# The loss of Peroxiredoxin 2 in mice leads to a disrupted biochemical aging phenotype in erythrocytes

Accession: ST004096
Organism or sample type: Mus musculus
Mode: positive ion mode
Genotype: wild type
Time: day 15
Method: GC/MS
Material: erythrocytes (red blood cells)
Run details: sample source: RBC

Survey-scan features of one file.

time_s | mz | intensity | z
637 | 133.0 | 3.1e5 | 1
637 | 105.1 | 2.9e5 | -
644 | 73.0 | 2.7e6 | 1
644 | 174.1 | 1.8e6 | 1
644 | 317.3 | 1.1e6 | -
644 | 156.2 | 7.2e5 | 1
644 | 147.1 | 6.4e5 | 1
644 | 128.1 | 5.8e5 | -
644 | 318.3 | 5.3e5 | 1
644 | 230.2 | 4.1e5 | -
660 | 204.2 | 3.3e5 | 1
667 | 147.1 | 3.1e5 | -
682 | 73.1 | 1.7e6 | -
682 | 117.0 | 1.5e6 | 1
682 | 313.3 | 1.2e6 | 1
682 | 75.0 | 1.1e6 | 1
682 | 129.1 | 5.8e5 | 1
682 | 132.1 | 4.8e5 | -
682 | 145.1 | 4.1e5 | -
682 | 55.1 | 3.3e5 | -
682 | 74.1 | 3.1e5 | -
693 | 73.1 | 8.1e5 | 1
693 | 217.2 | 4.6e5 | 1
693 | 305.2 | 3.2e5 | 1
693 | 147.1 | 3.9e5 | 1
697 | 92.1 | 4.3e6 | 1
697 | 91.1 | 3.8e6 | -
697 | 274.3 | 7.6e5 | 1
697 | 57.1 | 5.0e5 | 1
697 | 133.2 | 5.0e5 | -
697 | 105.1 | 3.9e5 | -
697 | 55.1 | 3.2e5 | -
716 | 369.1 | 3.0e5 | 1
716 | 387.3 | 3.0e5 | -
716 | 73.1 | 1.7e6 | 1
716 | 299.1 | 1.6e6 | 1
716 | 211.1 | 8.6e5 | 1
716 | 297.1 | 6.5e5 | -
716 | 298.0 | 4.5e5 | -
716 | 315.1 | 3.7e5 | 1
